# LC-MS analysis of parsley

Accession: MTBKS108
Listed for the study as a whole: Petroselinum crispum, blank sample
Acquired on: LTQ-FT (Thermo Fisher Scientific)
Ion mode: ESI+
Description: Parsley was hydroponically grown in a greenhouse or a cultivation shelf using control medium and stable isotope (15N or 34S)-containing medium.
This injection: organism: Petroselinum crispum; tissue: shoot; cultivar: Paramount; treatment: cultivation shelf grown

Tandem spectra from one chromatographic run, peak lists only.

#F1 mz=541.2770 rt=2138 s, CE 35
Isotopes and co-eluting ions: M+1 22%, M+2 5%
523.331 : 999
365.335 : 862
363.061 : 618
509.837 : 320
524.973 : 303
361.255 : 303
315.675 : 275
161.043 : 258
526.816 : 219
511.116 : 174
375.228 : 174
497.303 : 174
385.271 : 140
390.872 : 118

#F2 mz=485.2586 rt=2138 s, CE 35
467.206 : 999
339.005 : 980
320.989 : 939
461.020 : 618
309.077 : 487
146.943 : 294
449.498 : 224
352.985 : 171
335.175 : 147
164.900 : 147
176.914 : 136
400.934 : 124

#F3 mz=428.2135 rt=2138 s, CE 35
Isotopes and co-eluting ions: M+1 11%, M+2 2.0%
301.165 : 999
283.084 : 297
284.030 : 175
280.780 : 140
412.362 : 110
411.421 : 95
355.115 : 76
224.986 : 69
421.246 : 39
356.818 : 33
384.157 : 29
182.028 : 25
137.150 : 22
198.138 : 19

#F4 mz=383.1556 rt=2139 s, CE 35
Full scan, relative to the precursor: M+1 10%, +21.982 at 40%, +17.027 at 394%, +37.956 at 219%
268.153 : 999
365.210 : 586
221.101 : 251
338.688 : 251
326.996 : 233
294.912 : 220
355.153 : 206
282.106 : 134
351.353 : 125
282.848 : 125
306.955 : 125
366.065 : 117
341.197 : 116
204.126 : 116

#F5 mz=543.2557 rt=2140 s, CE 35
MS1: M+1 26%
160.988 : 999
162.053 : 11

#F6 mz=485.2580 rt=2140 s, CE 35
339.102 : 999
320.916 : 660
466.944 : 284
308.994 : 242
470.511 : 198
305.153 : 166
147.044 : 153
467.656 : 150
379.211 : 144
307.164 : 115
299.898 : 115
335.065 : 109
163.044 : 109
454.994 : 104

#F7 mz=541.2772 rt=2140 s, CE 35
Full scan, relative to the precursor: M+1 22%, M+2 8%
523.411 : 999
365.197 : 715
420.268 : 383
487.574 : 377
516.443 : 244
227.253 : 243
532.527 : 229
460.716 : 228
200.128 : 225
363.124 : 199
161.200 : 184
356.438 : 170
527.615 : 169
293.190 : 155

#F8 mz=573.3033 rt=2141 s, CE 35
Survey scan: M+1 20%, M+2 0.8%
441.197 : 999
245.243 : 234
555.398 : 213
191.041 : 188
537.098 : 185
377.223 : 177
483.487 : 156
559.629 : 142
554.088 : 126
231.169 : 115
160.957 : 110
557.357 : 99
341.983 : 80
347.072 : 75

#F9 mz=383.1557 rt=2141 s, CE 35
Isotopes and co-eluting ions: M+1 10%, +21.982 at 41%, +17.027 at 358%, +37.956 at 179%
268.213 : 999
365.384 : 300
221.120 : 137
323.242 : 116
366.353 : 97
215.275 : 88
175.070 : 84
338.236 : 75
263.060 : 75
351.330 : 70
352.428 : 66
339.249 : 66
130.045 : 66
340.327 : 52

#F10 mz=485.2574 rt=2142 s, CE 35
320.903 : 999
338.900 : 876
467.301 : 606
305.044 : 266
147.075 : 220
468.200 : 146
309.192 : 116
334.973 : 107
431.896 : 104
472.900 : 95
265.261 : 74
426.024 : 74
323.310 : 67

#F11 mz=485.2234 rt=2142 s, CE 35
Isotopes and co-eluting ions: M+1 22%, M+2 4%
161.014 : 999
144.037 : 801
468.112 : 153
469.242 : 148
322.113 : 122
147.005 : 118
340.031 : 115
327.262 : 100
339.024 : 99
142.894 : 80
305.964 : 69
321.020 : 58
325.289 : 57
147.836 : 51

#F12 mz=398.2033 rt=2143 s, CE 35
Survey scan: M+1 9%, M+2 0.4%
380.851 : 999
381.800 : 568
379.302 : 546
229.050 : 508
338.298 : 486
354.407 : 399
282.202 : 391
218.258 : 325
349.138 : 325
382.986 : 314
351.852 : 241
165.186 : 241
388.728 : 238
294.175 : 226

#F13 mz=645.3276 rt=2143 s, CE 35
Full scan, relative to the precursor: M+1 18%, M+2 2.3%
627.207 : 999
485.052 : 516
572.265 : 399
610.345 : 271
483.195 : 256
615.403 : 239
583.963 : 217
609.284 : 199
512.877 : 177
567.454 : 174
497.311 : 174
315.178 : 167
352.801 : 167
508.370 : 161

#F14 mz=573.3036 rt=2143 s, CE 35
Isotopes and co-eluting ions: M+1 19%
441.304 : 999
554.656 : 213
411.383 : 144
160.919 : 110
483.229 : 93
525.419 : 72
514.193 : 68
555.430 : 62
409.202 : 55
474.370 : 54
320.864 : 53
248.044 : 52
422.371 : 45
410.336 : 43

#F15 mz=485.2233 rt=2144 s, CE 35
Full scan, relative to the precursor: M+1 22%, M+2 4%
161.045 : 999
144.061 : 848
321.805 : 180
339.015 : 175
340.054 : 159
468.192 : 123
143.157 : 102
309.983 : 92
146.837 : 77
469.313 : 75
327.294 : 71
320.766 : 68
322.971 : 42
306.290 : 39

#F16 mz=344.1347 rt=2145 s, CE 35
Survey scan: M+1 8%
164.954 : 999
146.926 : 654
308.984 : 158
179.997 : 127
181.966 : 85
326.228 : 39
308.349 : 29
327.140 : 27
325.302 : 12
118.998 : 12

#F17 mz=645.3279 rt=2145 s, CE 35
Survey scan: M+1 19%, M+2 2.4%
484.935 : 999
627.220 : 879
568.304 : 470
263.283 : 336
607.683 : 245
595.446 : 231
353.155 : 226
637.285 : 192
321.021 : 180
482.272 : 163
628.230 : 162
381.191 : 137
308.990 : 132
261.920 : 127

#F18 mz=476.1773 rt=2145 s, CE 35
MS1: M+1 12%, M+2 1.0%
279.052 : 999
458.301 : 663
147.120 : 541
165.040 : 411
459.274 : 363
460.176 : 348
308.853 : 320
344.207 : 266
449.084 : 183
415.036 : 183
297.247 : 171
432.201 : 171
149.983 : 160
242.867 : 159

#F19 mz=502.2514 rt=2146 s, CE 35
468.503 : 999
483.961 : 961
413.159 : 492
186.942 : 466
429.980 : 442
382.435 : 377
442.943 : 376
268.239 : 353
392.280 : 352
458.231 : 351
334.938 : 324
455.149 : 323

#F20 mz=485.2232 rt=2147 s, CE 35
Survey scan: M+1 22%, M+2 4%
320.892 : 999
147.054 : 967
467.314 : 512
338.993 : 417
420.430 : 401
453.977 : 277
476.726 : 277
353.395 : 223
219.006 : 216
309.273 : 155

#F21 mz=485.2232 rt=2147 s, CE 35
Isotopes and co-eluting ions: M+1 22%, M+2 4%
160.969 : 999
144.072 : 811
339.923 : 95
320.865 : 77
143.147 : 77
146.823 : 66
338.988 : 65
321.926 : 63
309.014 : 50
468.351 : 49
147.931 : 43
469.314 : 41
327.315 : 27
310.039 : 26

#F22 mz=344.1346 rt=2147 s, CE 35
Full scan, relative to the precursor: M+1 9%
164.968 : 999
146.980 : 673
309.024 : 145
179.964 : 125
181.896 : 87
326.361 : 29
327.245 : 16
119.019 : 16

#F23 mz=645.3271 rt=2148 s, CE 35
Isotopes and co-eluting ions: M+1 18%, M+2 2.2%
627.214 : 999
485.011 : 943
481.311 : 413
263.330 : 387
609.323 : 315
483.234 : 261
491.379 : 237
566.504 : 229
339.001 : 228
353.227 : 223
595.953 : 160
318.898 : 146
354.302 : 143
305.284 : 127

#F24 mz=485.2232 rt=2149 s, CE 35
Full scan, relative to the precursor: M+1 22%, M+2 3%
320.852 : 999
467.289 : 588
339.057 : 324
477.090 : 313
163.157 : 271
323.188 : 167
380.888 : 166
353.215 : 166
444.191 : 152
285.205 : 122
302.899 : 108

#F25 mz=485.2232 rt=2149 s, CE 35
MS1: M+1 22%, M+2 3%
160.951 : 999
143.987 : 774
468.187 : 112
339.114 : 83
143.089 : 82
340.078 : 78
321.877 : 66
320.951 : 48
327.184 : 45
469.288 : 42
146.922 : 39
306.204 : 31
308.977 : 28
309.917 : 27

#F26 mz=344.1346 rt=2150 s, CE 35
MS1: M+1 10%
164.988 : 999
146.966 : 675
308.895 : 184
179.963 : 106
182.031 : 96
327.062 : 20
326.247 : 17
119.092 : 14

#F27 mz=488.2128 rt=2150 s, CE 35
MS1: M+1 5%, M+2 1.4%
160.982 : 999
144.018 : 758
162.039 : 208
145.089 : 164
327.176 : 87
470.466 : 54
469.393 : 44
341.063 : 28
170.011 : 16
320.121 : 12
407.297 : 10

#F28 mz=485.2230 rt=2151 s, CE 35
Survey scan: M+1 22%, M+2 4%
338.810 : 999
321.037 : 878
305.034 : 235
163.025 : 158
449.387 : 107
145.132 : 100
308.794 : 79
431.323 : 65
302.803 : 65
335.185 : 59

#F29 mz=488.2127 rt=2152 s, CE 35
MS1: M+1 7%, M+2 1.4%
160.950 : 999
144.032 : 945
161.989 : 104
143.143 : 80
145.106 : 77
327.269 : 49
469.250 : 31
340.748 : 29
470.260 : 29
365.313 : 15
322.910 : 13
449.095 : 11

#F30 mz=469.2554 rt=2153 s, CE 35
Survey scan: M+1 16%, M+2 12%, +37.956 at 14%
161.065 : 999
144.045 : 702
425.391 : 114
143.073 : 110
382.279 : 49
451.332 : 48
458.062 : 31
448.424 : 25
451.946 : 23
307.111 : 20
383.453 : 17
321.310 : 16
335.279 : 16
271.315 : 16

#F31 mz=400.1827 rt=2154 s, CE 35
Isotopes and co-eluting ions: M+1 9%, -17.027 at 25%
365.067 : 999
347.025 : 430
135.039 : 381
230.983 : 233
383.015 : 190
364.425 : 136
243.091 : 86
212.997 : 77
382.376 : 61
329.117 : 31
261.206 : 17
126.978 : 13
354.753 : 12

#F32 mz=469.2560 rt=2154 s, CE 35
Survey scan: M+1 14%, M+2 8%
144.047 : 999
161.002 : 686
425.322 : 114
305.109 : 32
451.276 : 25
407.306 : 23
386.742 : 23
317.243 : 20
388.858 : 18
415.443 : 16
450.658 : 14

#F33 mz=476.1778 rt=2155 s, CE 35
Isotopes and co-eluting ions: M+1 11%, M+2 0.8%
279.132 : 999
164.945 : 434
326.745 : 289
207.105 : 255
193.217 : 160
146.949 : 154
415.116 : 119
210.078 : 104
313.315 : 103
347.264 : 101
344.118 : 88
414.450 : 87
440.360 : 82
395.673 : 78

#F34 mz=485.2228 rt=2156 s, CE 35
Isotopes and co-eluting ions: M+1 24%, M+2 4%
468.301 : 999
338.913 : 520
320.900 : 465
339.953 : 276
147.011 : 254
321.935 : 243
309.335 : 144
305.190 : 114
450.335 : 114
147.938 : 101
170.122 : 87
162.971 : 77
306.135 : 76
467.091 : 68

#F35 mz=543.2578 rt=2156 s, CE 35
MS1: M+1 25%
161.005 : 999
381.146 : 44
378.162 : 32
379.108 : 32
367.249 : 14

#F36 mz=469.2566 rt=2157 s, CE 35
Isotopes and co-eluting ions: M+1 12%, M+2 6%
160.964 : 999
144.039 : 945
425.117 : 230
451.386 : 141
309.373 : 69
409.071 : 66
460.219 : 44
426.257 : 43
307.063 : 42
452.454 : 38
142.930 : 29
442.808 : 26
283.228 : 22
433.732 : 22

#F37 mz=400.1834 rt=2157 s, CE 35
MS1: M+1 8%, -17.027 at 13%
364.869 : 999
346.938 : 496
134.951 : 322
230.972 : 207
382.983 : 178
382.257 : 76
212.998 : 69
381.392 : 44
243.232 : 33
384.820 : 25
391.658 : 24
329.255 : 23
339.276 : 19
314.318 : 17

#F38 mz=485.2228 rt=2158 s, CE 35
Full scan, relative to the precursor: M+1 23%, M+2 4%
338.989 : 999
468.370 : 989
320.803 : 877
308.945 : 410
467.707 : 363
146.978 : 314
340.017 : 312
321.972 : 250
309.889 : 183
304.956 : 169
162.932 : 158
170.022 : 149
323.100 : 129
306.175 : 125

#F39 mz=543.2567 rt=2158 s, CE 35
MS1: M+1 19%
160.926 : 999
379.145 : 87
381.149 : 59
525.191 : 36
378.126 : 35
524.118 : 33
367.119 : 24
482.715 : 19
533.887 : 13
494.410 : 13
400.198 : 13
186.935 : 12
380.351 : 11

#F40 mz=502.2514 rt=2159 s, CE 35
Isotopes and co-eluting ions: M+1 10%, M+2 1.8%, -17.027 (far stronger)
484.364 : 999
466.158 : 640
470.984 : 283
400.110 : 251
485.555 : 235
410.984 : 200
372.327 : 173
401.195 : 159
398.258 : 150
346.247 : 114
459.424 : 105
371.222 : 97
172.203 : 96
396.124 : 95

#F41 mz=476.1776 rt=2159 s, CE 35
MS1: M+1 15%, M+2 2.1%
279.163 : 999
165.023 : 588
458.425 : 546
207.012 : 345
326.849 : 299
309.041 : 281
344.099 : 196
312.132 : 157
432.349 : 128
347.148 : 126
298.811 : 123
328.114 : 111
420.669 : 106
315.118 : 100

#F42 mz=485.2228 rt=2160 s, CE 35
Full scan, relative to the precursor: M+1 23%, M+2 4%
468.288 : 999
339.029 : 981
320.917 : 549
321.952 : 451
339.933 : 360
146.964 : 353
467.097 : 260
309.131 : 221
148.048 : 164
308.247 : 156
169.981 : 144
320.290 : 143
309.932 : 122
162.996 : 95

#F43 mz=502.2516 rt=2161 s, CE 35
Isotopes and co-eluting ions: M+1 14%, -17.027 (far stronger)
484.126 : 999
466.282 : 354
371.225 : 98
416.347 : 96
411.133 : 81
400.060 : 81
393.226 : 78
436.225 : 51
252.934 : 42
381.432 : 42
443.300 : 42
480.669 : 39
442.209 : 36
427.239 : 33

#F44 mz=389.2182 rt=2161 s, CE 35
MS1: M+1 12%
227.137 : 999
371.319 : 335
345.206 : 150
209.145 : 92
366.336 : 89
191.035 : 81
359.733 : 45
336.189 : 43
379.763 : 31
218.829 : 25
372.363 : 23
263.242 : 22
299.228 : 19
322.984 : 17

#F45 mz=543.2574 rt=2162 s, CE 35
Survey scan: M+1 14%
161.038 : 999
379.096 : 490
378.081 : 321
381.136 : 271
367.065 : 230
525.255 : 146
497.246 : 45
490.110 : 37
523.766 : 36
489.434 : 34
525.989 : 32
431.357 : 31
380.203 : 27
507.237 : 27

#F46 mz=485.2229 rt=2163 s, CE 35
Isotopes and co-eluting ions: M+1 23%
160.945 : 999
143.999 : 782
468.228 : 211
321.774 : 135
340.018 : 82
469.204 : 75
323.046 : 72
320.788 : 56
338.876 : 51
310.017 : 45
340.963 : 42
305.186 : 38
147.077 : 35
309.298 : 32

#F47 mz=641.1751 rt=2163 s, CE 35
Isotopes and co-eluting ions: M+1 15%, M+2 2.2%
479.124 : 999
317.179 : 239
622.579 : 24
623.389 : 23
461.177 : 20

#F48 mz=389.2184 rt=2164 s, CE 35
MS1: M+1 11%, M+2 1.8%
227.095 : 999
371.304 : 903
345.110 : 385
372.452 : 199
209.099 : 198
305.065 : 177
191.128 : 160
300.187 : 123
370.388 : 87
297.343 : 79
341.225 : 65
299.253 : 63
346.755 : 61
356.113 : 61

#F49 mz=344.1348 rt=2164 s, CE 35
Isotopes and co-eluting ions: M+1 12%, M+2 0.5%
164.982 : 999
146.917 : 662
166.038 : 346
147.949 : 264
309.008 : 186
180.046 : 127
310.085 : 84
182.025 : 75
181.230 : 48
182.988 : 41
301.220 : 28
289.169 : 19

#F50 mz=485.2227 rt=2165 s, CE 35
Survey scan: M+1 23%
160.999 : 999
143.966 : 950
468.324 : 313
321.960 : 202
338.955 : 192
469.329 : 161
340.094 : 103
320.854 : 95
310.007 : 93
323.066 : 77
146.821 : 72
306.120 : 61
340.935 : 59
162.901 : 48

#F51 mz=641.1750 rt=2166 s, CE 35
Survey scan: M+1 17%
479.142 : 999
317.218 : 256
623.325 : 49
461.389 : 21

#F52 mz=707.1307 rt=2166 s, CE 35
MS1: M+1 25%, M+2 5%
381.080 : 999
542.994 : 150
363.112 : 88
545.042 : 66
688.121 : 65
261.020 : 30
640.221 : 27
315.036 : 23
379.156 : 20
544.276 : 16
658.043 : 15
279.128 : 14
287.198 : 13
303.080 : 12

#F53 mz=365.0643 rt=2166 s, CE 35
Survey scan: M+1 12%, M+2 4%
347.254 : 999
346.303 : 816
202.216 : 525
200.930 : 458
307.081 : 238
318.843 : 164
328.341 : 121
329.338 : 121
333.112 : 119
290.270 : 111
313.708 : 105
262.053 : 104
289.041 : 93
286.325 : 77

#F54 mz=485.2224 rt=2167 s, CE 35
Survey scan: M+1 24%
161.036 : 999
144.063 : 705
469.245 : 283
468.272 : 272
321.976 : 198
338.786 : 190
339.817 : 185
320.997 : 147
146.971 : 84
306.121 : 79
147.980 : 78
142.978 : 70
335.112 : 63
323.046 : 62

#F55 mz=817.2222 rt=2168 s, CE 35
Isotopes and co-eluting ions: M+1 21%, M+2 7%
287.056 : 999

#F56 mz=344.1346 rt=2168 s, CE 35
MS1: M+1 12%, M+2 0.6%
164.968 : 999
146.917 : 624
166.039 : 426
147.909 : 295
180.039 : 139
308.966 : 125
310.051 : 123
181.941 : 74
181.078 : 44
289.133 : 36
183.014 : 35
327.328 : 24
301.193 : 15
119.080 : 12

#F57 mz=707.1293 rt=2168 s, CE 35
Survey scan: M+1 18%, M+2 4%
380.998 : 999
543.093 : 146
363.148 : 85
688.180 : 58
545.088 : 54
260.994 : 43
315.091 : 28
379.094 : 20
640.032 : 16
321.010 : 15
541.998 : 15
689.234 : 14
345.061 : 13
544.471 : 13

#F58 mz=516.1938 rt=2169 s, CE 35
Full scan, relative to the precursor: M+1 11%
424.895 : 999
406.975 : 958
304.958 : 500
472.394 : 497
389.157 : 435
230.971 : 434
248.925 : 284
443.266 : 170
302.910 : 164
286.971 : 103
320.975 : 91
498.386 : 73
387.365 : 48
292.250 : 48

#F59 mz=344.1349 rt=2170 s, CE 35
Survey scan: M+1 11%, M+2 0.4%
164.970 : 999
146.972 : 686
308.918 : 185
180.035 : 112
182.022 : 87
327.006 : 14
119.024 : 13

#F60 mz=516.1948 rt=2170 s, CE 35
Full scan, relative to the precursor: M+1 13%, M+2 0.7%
424.883 : 999
406.923 : 917
304.999 : 585
230.984 : 462
389.045 : 362
472.377 : 326
248.994 : 237
443.221 : 151
302.933 : 109
320.872 : 86
287.114 : 79
292.346 : 73
260.945 : 56
480.759 : 54

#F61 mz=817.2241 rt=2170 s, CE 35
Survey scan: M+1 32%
287.071 : 999

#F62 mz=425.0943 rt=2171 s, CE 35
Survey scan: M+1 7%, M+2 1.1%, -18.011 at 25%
407.250 : 999
406.316 : 448
388.887 : 402
305.165 : 199
415.670 : 196
360.777 : 185
262.194 : 171
320.206 : 162
343.169 : 151
277.869 : 151
337.147 : 146
378.148 : 142
217.125 : 141
352.274 : 135

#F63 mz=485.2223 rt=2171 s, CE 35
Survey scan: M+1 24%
144.047 : 999
468.164 : 927
161.066 : 741
469.305 : 652
322.037 : 645
340.005 : 482
325.156 : 440
338.904 : 356
309.055 : 339
306.279 : 281
320.893 : 275
305.262 : 274
146.827 : 241
443.255 : 185

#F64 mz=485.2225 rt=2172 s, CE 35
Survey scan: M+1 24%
335.203 : 999
467.286 : 815
440.452 : 456
441.762 : 425
338.938 : 359
155.074 : 320
248.261 : 308
463.113 : 278
442.472 : 260
146.909 : 234
163.038 : 217
358.995 : 187
333.131 : 186
379.357 : 157

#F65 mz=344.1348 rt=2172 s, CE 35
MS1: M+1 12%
164.959 : 999
146.914 : 679
309.096 : 147
180.046 : 110
181.989 : 94
118.941 : 13

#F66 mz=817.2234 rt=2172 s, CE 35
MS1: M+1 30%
287.071 : 999

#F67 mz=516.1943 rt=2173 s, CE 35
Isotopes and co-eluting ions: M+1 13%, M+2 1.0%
424.913 : 999
406.914 : 844
230.961 : 397
389.044 : 327
305.069 : 277
472.320 : 226
302.922 : 146
248.940 : 141
443.365 : 109
287.040 : 81
320.924 : 70
455.358 : 63
260.987 : 55
248.219 : 47

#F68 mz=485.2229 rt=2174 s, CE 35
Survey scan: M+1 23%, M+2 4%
338.811 : 999
467.027 : 796
335.172 : 547
399.020 : 267
333.373 : 228
305.083 : 224
440.846 : 208
449.296 : 205
147.050 : 203
303.324 : 187
476.260 : 153
468.200 : 132
159.127 : 131
353.187 : 123

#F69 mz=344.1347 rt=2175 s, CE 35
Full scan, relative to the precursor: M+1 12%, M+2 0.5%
164.952 : 999
146.963 : 663
309.077 : 153
180.000 : 117
182.024 : 82
308.376 : 32
326.854 : 18
119.036 : 13
326.163 : 12

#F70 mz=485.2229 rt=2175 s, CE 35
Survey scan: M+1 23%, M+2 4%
325.187 : 999
340.010 : 656
468.099 : 532
322.006 : 517
338.884 : 506
469.257 : 428
146.969 : 362
320.864 : 320
143.968 : 259
309.950 : 207
161.003 : 194
307.331 : 171
309.064 : 166
335.136 : 140

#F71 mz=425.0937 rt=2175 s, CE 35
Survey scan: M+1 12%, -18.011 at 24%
407.302 : 999
406.369 : 523
378.328 : 433
360.952 : 428
263.271 : 308
337.219 : 281
271.136 : 210
244.867 : 193
297.905 : 157
415.875 : 123
227.230 : 123
230.907 : 118
388.249 : 117
413.100 : 108

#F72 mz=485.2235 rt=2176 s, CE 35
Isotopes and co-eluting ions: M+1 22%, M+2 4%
467.340 : 999
335.229 : 980
322.949 : 340
305.118 : 201
315.306 : 179
341.408 : 162
321.110 : 162
339.092 : 161
468.495 : 143
423.431 : 142
440.263 : 141
336.329 : 134
203.041 : 134
303.081 : 115

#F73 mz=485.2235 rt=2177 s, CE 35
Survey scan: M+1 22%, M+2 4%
325.164 : 999
443.425 : 111
160.959 : 86
335.246 : 71
469.441 : 57
341.012 : 54
340.030 : 51
144.074 : 45
322.919 : 42
308.271 : 41
406.274 : 39
451.310 : 32
337.409 : 29
441.083 : 27

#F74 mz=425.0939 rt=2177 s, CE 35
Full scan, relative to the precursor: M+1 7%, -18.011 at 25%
407.206 : 999
406.368 : 383
396.243 : 369
343.129 : 339
344.086 : 218
378.261 : 193
337.260 : 179
303.300 : 147
319.187 : 136
389.307 : 127
158.997 : 125
388.315 : 123
381.124 : 116
216.937 : 108

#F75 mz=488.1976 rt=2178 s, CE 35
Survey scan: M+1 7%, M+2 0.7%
470.350 : 999
326.238 : 971
341.263 : 707
325.309 : 477
145.059 : 284
359.232 : 276
413.328 : 222
469.362 : 212
335.169 : 194
442.099 : 181
274.091 : 165
256.146 : 135
289.208 : 113
427.508 : 99

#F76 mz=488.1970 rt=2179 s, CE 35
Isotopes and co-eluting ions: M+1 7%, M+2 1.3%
341.202 : 999
470.421 : 816
359.135 : 651
326.183 : 629
323.213 : 374
444.426 : 278
325.270 : 266
469.290 : 251
274.220 : 246
335.331 : 245
406.814 : 213
422.255 : 198
289.210 : 165
145.091 : 146

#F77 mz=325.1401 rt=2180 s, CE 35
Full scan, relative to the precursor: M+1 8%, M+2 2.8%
307.165 : 999
268.209 : 241
191.079 : 124
269.313 : 47

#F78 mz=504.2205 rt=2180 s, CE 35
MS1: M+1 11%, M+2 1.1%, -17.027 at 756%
486.516 : 999
485.886 : 793
439.332 : 275
460.357 : 212
377.388 : 190
472.185 : 185
365.283 : 177
366.287 : 174
311.036 : 173
373.398 : 137
494.892 : 125
413.972 : 111
256.126 : 111
370.385 : 111

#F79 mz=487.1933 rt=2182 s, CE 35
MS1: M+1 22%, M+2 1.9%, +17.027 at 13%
470.346 : 999
341.195 : 842
359.213 : 377
326.210 : 337
274.271 : 254
145.042 : 214
323.288 : 172
277.134 : 151
325.274 : 109
413.066 : 99
434.205 : 88
432.264 : 74
445.393 : 73
214.987 : 71

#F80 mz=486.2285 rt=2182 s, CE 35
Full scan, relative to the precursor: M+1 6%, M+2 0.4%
468.332 : 999
308.280 : 846
335.123 : 842
442.300 : 510
288.339 : 461
469.104 : 440
361.873 : 295
459.068 : 282
448.500 : 240
372.964 : 225
333.051 : 215
263.196 : 187
416.451 : 186
274.203 : 146

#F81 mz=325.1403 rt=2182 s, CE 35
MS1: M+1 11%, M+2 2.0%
307.169 : 999
268.171 : 205
191.082 : 135
269.202 : 37

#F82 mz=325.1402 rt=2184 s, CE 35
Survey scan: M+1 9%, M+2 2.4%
307.141 : 999
268.216 : 224
191.023 : 136
269.284 : 41

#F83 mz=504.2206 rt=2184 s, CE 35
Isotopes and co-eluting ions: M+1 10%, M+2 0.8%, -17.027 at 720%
486.206 : 999
336.176 : 567
487.375 : 457
467.518 : 378
335.240 : 369
455.087 : 179
254.775 : 164
481.754 : 137
287.149 : 133
372.320 : 130
397.367 : 129
468.341 : 126
453.511 : 110
460.408 : 110

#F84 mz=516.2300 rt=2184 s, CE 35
424.873 : 999
407.054 : 749
305.066 : 444
389.004 : 421
230.947 : 404
336.944 : 370
248.985 : 265
283.199 : 236
302.925 : 142
406.410 : 115
260.988 : 90
287.119 : 88
320.783 : 74
370.943 : 65

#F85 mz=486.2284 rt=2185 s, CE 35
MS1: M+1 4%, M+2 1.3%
468.430 : 999
335.234 : 485
333.176 : 387
467.818 : 229
238.087 : 117
449.172 : 117
432.452 : 109
348.393 : 104
362.137 : 104
305.225 : 99
393.112 : 98
283.160 : 97
443.215 : 91
454.411 : 87

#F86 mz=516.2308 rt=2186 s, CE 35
424.858 : 999
406.982 : 815
230.996 : 421
304.930 : 420
388.976 : 358
283.212 : 319
248.893 : 267
337.011 : 220
303.104 : 107
318.771 : 77
320.939 : 57
261.030 : 56
498.265 : 54
287.039 : 46

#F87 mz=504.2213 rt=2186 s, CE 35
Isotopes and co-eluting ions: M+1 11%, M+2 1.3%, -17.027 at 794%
486.265 : 999
336.322 : 796
487.355 : 534
468.238 : 450
335.291 : 377
485.254 : 239
423.244 : 237
460.221 : 236
204.995 : 179
458.324 : 163
365.168 : 135
261.037 : 127
432.255 : 118
420.232 : 110

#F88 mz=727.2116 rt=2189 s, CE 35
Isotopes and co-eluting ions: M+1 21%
565.181 : 999
271.175 : 895
433.230 : 598
709.330 : 128
595.273 : 113
415.186 : 85
577.321 : 83
708.400 : 77
403.217 : 36
367.158 : 33
313.170 : 24
397.158 : 23
559.281 : 21
684.571 : 20

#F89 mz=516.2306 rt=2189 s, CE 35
424.950 : 999
407.130 : 627
231.004 : 475
304.894 : 468
389.025 : 405
283.194 : 279
248.931 : 244
337.157 : 175
406.465 : 159
303.035 : 118
320.949 : 106
287.008 : 92
403.157 : 89
375.119 : 69

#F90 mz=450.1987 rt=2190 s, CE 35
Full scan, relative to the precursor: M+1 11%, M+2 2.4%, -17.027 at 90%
432.260 : 999
288.173 : 573
414.246 : 527
433.169 : 393
415.085 : 363
167.157 : 251
372.944 : 229
241.263 : 227
260.085 : 171
397.317 : 122
419.983 : 115
207.198 : 101
384.167 : 101
406.728 : 101

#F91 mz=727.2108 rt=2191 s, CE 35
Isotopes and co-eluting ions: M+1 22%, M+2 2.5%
271.115 : 999
565.065 : 986
433.178 : 613
595.127 : 93
709.242 : 83
577.225 : 41
415.106 : 33
708.506 : 30
313.092 : 27
589.226 : 25
403.211 : 23
529.137 : 22
559.148 : 19
337.257 : 18
